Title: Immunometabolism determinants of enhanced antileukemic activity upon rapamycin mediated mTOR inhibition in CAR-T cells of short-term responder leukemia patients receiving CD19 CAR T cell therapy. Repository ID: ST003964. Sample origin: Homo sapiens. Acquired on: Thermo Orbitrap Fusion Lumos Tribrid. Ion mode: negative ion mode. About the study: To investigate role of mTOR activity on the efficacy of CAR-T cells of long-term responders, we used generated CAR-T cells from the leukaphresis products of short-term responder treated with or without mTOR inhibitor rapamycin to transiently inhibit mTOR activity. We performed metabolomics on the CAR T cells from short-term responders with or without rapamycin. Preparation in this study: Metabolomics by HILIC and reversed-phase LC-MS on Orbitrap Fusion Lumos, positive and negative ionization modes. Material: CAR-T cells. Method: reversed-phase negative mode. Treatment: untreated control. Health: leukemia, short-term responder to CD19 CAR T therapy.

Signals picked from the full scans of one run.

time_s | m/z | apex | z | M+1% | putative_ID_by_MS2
768 | 319.002 | 9.8e5 | - | - |
770 | 256.985 | 3.2e6 | 1 | 6 |
772 | 258.981 | 1.1e6 | - | - |
773 | 116.929 | 5.8e6 | - | - |
773 | 305.003 | 1.4e6 | - | - |
773 | 361.010 | 1.1e6 | - | - |
773 | 253.145 | 8.8e5 | - | - |
775 | 356.999 | 1.6e6 | 1 | 11 |
775 | 337.029 | 1.1e6 | - | - |
775 | 287.012 | 9.1e5 | - | - |
775 | 272.997 | 8.5e5 | - | - |
775 | 335.014 | 7.9e5 | - | - |
776 | 320.998 | 1.3e6 | - | - |
777 | 116.929 | 6.1e6 | - | - |
777 | 300.992 | 1.3e6 | - | - |
778 | 323.014 | 1.8e6 | 1 | 11 |
779 | 331.249 | 5.4e6 | 1 | 17 |
780 | 314.989 | 1.8e6 | - | - |
780 | 447.134 | 1.6e6 | 1 | 21 |
781 | 284.997 | 9.1e5 | - | - |
781 | 116.929 | 6.2e6 | - | - |
782 | 311.169 | 1.2e6 | - | - | C17H27O3S-
782 | 274.976 | 1.8e6 | - | - |
783 | 332.998 | 8.7e5 | - | - |
784 | 346.995 | 9.6e5 | - | - |
785 | 353.004 | 9.8e5 | - | - |
786 | 379.001 | 1.2e6 | - | - |
786 | 116.929 | 6.5e6 | - | - |
787 | 309.171 | 1.8e6 | 1 | 19 | C17H25O5-
787 | 338.988 | 9.4e5 | - | - |
788 | 257.176 | 8.7e5 | - | - |
788 | 293.176 | 9.0e6 | 1 | 18 |
788 | 236.105 | 2.8e6 | 1 | 14 |
788 | 221.155 | 2.0e6 | 1 | 14 |
788 | 279.160 | 1.1e6 | 1 | 16 |
788 | 361.163 | 9.2e5 | - | - |
789 | 374.989 | 1.0e6 | - | - |
790 | 325.010 | 1.0e6 | - | - |
790 | 207.139 | 3.1e6 | 1 | 17 |
791 | 191.108 | 2.0e6 | 1 | 12 |
792 | 365.004 | 8.0e5 | - | - |
793 | 374.245 | 2.3e6 | 1 | 25 |
793 | 420.251 | 1.0e6 | 1 | 25 |
793 | 355.020 | 1.7e6 | - | - |
793 | 298.994 | 8.7e5 | - | - |
793 | 357.016 | 8.4e5 | - | - |
795 | 116.929 | 7.4e6 | - | - |
795 | 309.171 | 1.6e6 | 1 | 18 |
796 | 395.244 | 1.2e6 | 1 | 26 |
796 | 317.004 | 8.2e5 | - | - |
796 | 308.998 | 1.7e6 | - | - |
796 | 337.010 | 1.1e6 | - | - |
797 | 285.207 | 1.2e6 | 1 | 15 | C16H29O4-
797 | 370.995 | 1.0e6 | - | - |
797 | 397.011 | 9.6e5 | - | - |
797 | 204.989 | 8.1e5 | - | - |
798 | 116.929 | 7.6e6 | - | - |
798 | 341.004 | 1.9e6 | - | - |
798 | 350.989 | 8.2e5 | - | - |
800 | 322.994 | 1.2e6 | - | - |
800 | 343.000 | 1.0e6 | - | - |
801 | 385.010 | 8.8e5 | - | - |
801 | 417.017 | 9.7e5 | - | - |
802 | 239.129 | 2.1e6 | 1 | 15 | C13H19O4-
802 | 195.139 | 1.1e6 | - | - |
802 | 363.007 | 9.4e5 | - | - |
802 | 377.004 | 8.0e5 | - | - |
802 | 403.001 | 7.8e5 | - | - |
802 | 334.995 | 7.8e5 | - | - |
803 | 116.928 | 7.9e6 | - | - |
803 | 375.007 | 9.8e5 | - | - |
807 | 355.000 | 1.2e6 | - | - |
807 | 431.184 | 5.0e6 | 1 | 22 |
807 | 313.239 | 1.5e6 | 1 | 19 |
809 | 293.176 | 3.2e6 | 1 | 19 | C17H25O4-
809 | 285.207 | 1.7e6 | 1 | 16 |
810 | 194.082 | 3.9e6 | 1 | 11 |
811 | 116.929 | 8.1e6 | - | - |
811 | 415.002 | 9.7e5 | - | - |
813 | 435.008 | 1.0e6 | - | - |
815 | 116.928 | 8.6e6 | - | - |
816 | 467.014 | 9.6e5 | - | - |
816 | 419.014 | 8.2e5 | - | - |
819 | 655.148 | 1.2e6 | 1 | 27 |
823 | 452.998 | 7.9e5 | - | - |
823 | 411.008 | 8.0e5 | - | - |
824 | 437.005 | 7.8e5 | - | - |
826 | 372.991 | 7.8e5 | - | - |
828 | 116.929 | 9.5e6 | - | - |
838 | 116.929 | 9.8e6 | - | - |
840 | 524.278 | 2.0e6 | 1 | 27 | LPE 22:6, C27H44NO7P [M-H]-
843 | 116.929 | 9.8e6 | - | - |
844 | 500.278 | 5.3e6 | 1 | 30 |
845 | 116.929 | 1.0e7 | - | - |
845 | 239.067 | 1.1e6 | - | - | C10H11N2O5-
849 | 116.929 | 1.0e7 | - | - |
852 | 526.294 | 1.7e6 | 1 | 30 |
853 | 804.576 | 9.6e5 | - | - |
853 | 233.155 | 1.7e6 | 1 | 15 |
853 | 286.944 | 8.7e5 | - | - |
853 | 288.941 | 8.0e5 | - | - |
854 | 116.929 | 1.1e7 | - | - |
854 | 747.566 | 1.1e6 | - | - |
855 | 221.155 | 1.9e6 | - | - |
855 | 327.254 | 1.0e6 | 1 | 22 |
858 | 116.929 | 1.0e7 | - | - |
860 | 831.595 | 1.0e6 | - | - |
861 | 528.273 | 2.0e6 | 1 | 24 |
866 | 830.592 | 2.0e6 | - | - | C44H84NO8P [M+HCOO]-
872 | 372.143 | 8.7e5 | - | - |
878 | 528.310 | 9.9e5 | 1 | 27 | LPE 22:4, C27H48NO7P [M-H]-
879 | 250.145 | 2.7e6 | 1 | 14 |
890 | 116.929 | 1.1e7 | - | - |
890 | 249.150 | 1.2e6 | - | - | C15H21O3-
896 | 369.301 | 1.2e6 | 1 | 29 |
903 | 766.539 | 1.1e6 | - | - |
905 | 339.291 | 1.0e6 | 1 | 28 |
905 | 826.560 | 9.8e5 | 1 | 53 |
906 | 116.928 | 1.0e7 | - | - |
911 | 116.928 | 9.9e6 | - | - |
915 | 293.179 | 2.8e6 | - | - | C14H29O4S-
921 | 116.928 | 1.1e7 | - | - |
927 | 182.989 | 1.3e7 | - | - | C3HF6O2-
927 | 116.928 | 1.1e7 | - | - |
927 | 144.923 | 6.3e6 | - | - |
927 | 228.994 | 3.3e6 | - | - | C4H3F6O4-
928 | 321.211 | 1.0e6 | 1 | 22 |
935 | 411.348 | 1.5e6 | 1 | 26 |
938 | 116.928 | 1.1e7 | - | - |
939 | 465.432 | 8.3e5 | 1 | 34 |
939 | 144.923 | 8.6e6 | - | - |
940 | 116.928 | 1.4e7 | - | - |
940 | 100.934 | 7.7e6 | - | - |
940 | 115.921 | 7.0e6 | - | - |
940 | 117.929 | 1.5e6 | - | - |
940 | 173.046 | 1.1e6 | - | - |
940 | 134.895 | 1.6e6 | - | - |
944 | 381.337 | 1.1e6 | - | - |
944 | 223.028 | 8.3e5 | - | - |
945 | 239.060 | 8.0e5 | - | - |
946 | 298.943 | 1.1e7 | - | - |
946 | 116.929 | 1.1e7 | - | - |
949 | 116.928 | 1.1e7 | - | - |
949 | 115.921 | 6.3e6 | - | - |
955 | 144.923 | 8.7e6 | - | - |
955 | 116.928 | 1.0e7 | - | - |
955 | 115.921 | 6.7e6 | - | - |
957 | 326.989 | 1.1e6 | - | - |
959 | 241.010 | 9.0e5 | - | - |
959 | 116.928 | 1.2e7 | - | - |
959 | 144.923 | 1.0e7 | - | - |
959 | 100.934 | 9.1e6 | - | - |
959 | 132.923 | 5.0e6 | - | - |
959 | 101.934 | 1.1e6 | - | - |
960 | 387.026 | 1.1e6 | - | - |
960 | 115.921 | 7.7e6 | - | - |
961 | 145.924 | 1.2e6 | - | - |
961 | 116.928 | 1.1e7 | - | - |
961 | 447.027 | 9.4e5 | - | - |
966 | 116.928 | 9.7e6 | - | - |
966 | 373.010 | 1.9e6 | 1 | 11 |
966 | 291.007 | 9.0e5 | - | - |
967 | 419.033 | 9.6e5 | - | - |
967 | 415.021 | 1.0e6 | - | - |
968 | 383.014 | 1.1e6 | - | - |
969 | 405.017 | 1.9e6 | 1 | 14 |
969 | 259.001 | 9.5e5 | - | - |
977 | 116.929 | 7.5e6 | - | - |
977 | 453.395 | 9.1e5 | 1 | 29 |
979 | 351.008 | 1.2e6 | - | - |
981 | 358.995 | 2.0e6 | - | - |
981 | 391.001 | 2.2e6 | - | - |
989 | 322.994 | 9.0e5 | - | - |
990 | 325.184 | 2.7e6 | - | - | C18H29O3S-
990 | 401.005 | 1.6e6 | - | - |
990 | 423.385 | 1.2e6 | 1 | 35 |
990 | 371.014 | 1.1e6 | - | - |
990 | 415.002 | 8.2e5 | - | - |
992 | 423.008 | 2.4e6 | - | - |
992 | 324.992 | 9.6e5 | - | - |
994 | 339.007 | 1.3e6 | - | - |
994 | 403.002 | 9.9e5 | - | - |
994 | 384.993 | 9.4e5 | - | - |
994 | 370.995 | 8.2e5 | - | - |
995 | 389.005 | 1.3e6 | - | - |
995 | 307.000 | 1.1e6 | - | - |
996 | 440.999 | 1.2e6 | - | - |
996 | 497.024 | 1.2e6 | - | - |
996 | 449.006 | 1.0e6 | - | - |
996 | 406.996 | 9.7e5 | - | - |
996 | 413.005 | 9.3e5 | - | - |
996 | 355.000 | 8.5e5 | - | - |
996 | 286.993 | 7.9e5 | - | - |
996 | 533.005 | 7.7e5 | - | - |
996 | 356.998 | 2.0e6 | - | - |
996 | 433.012 | 1.6e6 | - | - |
996 | 465.018 | 1.6e6 | - | - |
996 | 408.992 | 1.2e6 | - | - |
996 | 439.002 | 9.8e5 | - | - |
996 | 471.009 | 8.7e5 | - | - |
996 | 463.022 | 8.4e5 | - | - |
996 | 382.995 | 8.0e5 | - | - |
997 | 311.169 | 3.3e6 | 1 | 20 | C17H27O3S-
997 | 265.148 | 2.9e6 | - | - | C12H26O4S [M-H]-
997 | 437.023 | 1.6e6 | - | - |
997 | 339.200 | 1.4e6 | - | - |
997 | 515.015 | 1.1e6 | - | - |
997 | 430.996 | 7.8e5 | - | - |
998 | 368.999 | 1.4e6 | - | - |
998 | 376.985 | 1.1e6 | - | - |
998 | 399.008 | 1.0e6 | - | - |
998 | 501.036 | 8.8e5 | - | - |
998 | 503.015 | 8.1e5 | - | - |
998 | 418.996 | 1.6e6 | - | - |
998 | 367.002 | 9.8e5 | - | - |
998 | 513.018 | 7.8e5 | - | - |
1000 | 386.989 | 1.2e6 | - | - |
1000 | 336.992 | 8.5e5 | - | - |
1000 | 463.002 | 7.9e5 | - | - |
1000 | 112.986 | 8.1e6 | - | - | C2F3O2-
1000 | 451.002 | 1.5e6 | - | - |
1000 | 417.000 | 1.0e6 | - | - |
1000 | 403.021 | 1.0e6 | - | - |
1000 | 431.015 | 9.8e5 | - | - |
1000 | 505.011 | 9.5e5 | - | - |
1000 | 485.024 | 8.6e5 | - | - |
1000 | 499.003 | 8.0e5 | - | - |
1001 | 421.012 | 1.3e6 | - | - |
1001 | 481.012 | 1.1e6 | - | - |
1001 | 445.012 | 8.0e5 | - | - |
1001 | 455.014 | 1.9e6 | - | - |
1001 | 487.020 | 1.6e6 | - | - |
1001 | 483.008 | 1.5e6 | - | - |
1001 | 469.029 | 1.3e6 | - | - |
1001 | 519.027 | 1.0e6 | - | - |
1001 | 453.018 | 9.4e5 | - | - |
1001 | 334.995 | 8.3e5 | - | - |
1001 | 363.007 | 8.3e5 | - | - |
1001 | 468.993 | 8.2e5 | - | - |
1001 | 537.017 | 7.8e5 | - | - |
1002 | 473.005 | 1.1e6 | - | - |
1003 | 500.999 | 9.3e5 | - | - |
1004 | 547.021 | 8.6e5 | - | - |
1004 | 529.030 | 8.3e5 | - | - |
1005 | 112.986 | 8.3e6 | - | - |
1007 | 248.960 | 1.4e6 | - | - |
1007 | 316.948 | 9.9e5 | - | - |
1013 | 328.904 | 1.0e6 | - | - |
1015 | 194.924 | 1.4e6 | - | - |
1015 | 260.916 | 9.7e5 | - | - |
1015 | 192.929 | 3.5e6 | - | - |
1015 | 146.923 | 2.5e6 | - | - |
1015 | 158.979 | 2.2e6 | 1 | 12 |
1015 | 148.919 | 9.6e5 | - | - |
1016 | 340.860 | 1.8e6 | - | - |
1016 | 342.855 | 1.3e6 | 1 | 10 |
1018 | 322.887 | 1.2e6 | - | - |
1018 | 173.926 | 7.9e5 | - | - |
1019 | 242.943 | 1.1e6 | - | - |
1020 | 174.956 | 7.2e6 | - | - |
1023 | 826.560 | 1.4e6 | - | - |
1025 | 116.929 | 6.0e6 | - | - |
1025 | 830.591 | 9.9e5 | - | - | PC 36:2, C44H84NO8P [M+HCOO]-
1035 | 231.932 | 1.9e6 | 1 | 10 |
1068 | 145.931 | 1.1e6 | - | - |
1069 | 215.868 | 2.2e6 | 1 | 2 |
1073 | 146.966 | 1.6e6 | - | - |
1074 | 243.899 | 1.1e6 | - | - |
1074 | 252.916 | 8.4e5 | - | - |
1077 | 116.929 | 1.8e7 | 1 | 0 |
1077 | 117.929 | 2.2e6 | 1 | 8 |
1078 | 197.808 | 1.1e7 | 1 | 2 |
1078 | 195.811 | 9.3e6 | - | - |
1078 | 205.840 | 4.3e6 | 1 | 2 |
1078 | 209.834 | 1.2e6 | - | - |
1078 | 201.802 | 1.2e6 | - | - |
1078 | 134.895 | 8.0e5 | - | - |
1079 | 255.822 | 1.0e6 | - | - |
1079 | 257.819 | 1.0e6 | - | - |
1079 | 114.934 | 9.0e5 | - | - |
1079 | 216.854 | 1.3e6 | - | - |
1080 | 144.924 | 8.6e5 | - | - |
1080 | 115.921 | 9.3e5 | - | - |
1087 | 112.986 | 3.3e6 | - | - | C2F3O2-
1096 | 225.897 | 1.7e6 | - | - |
1103 | 352.854 | 9.0e5 | - | - |
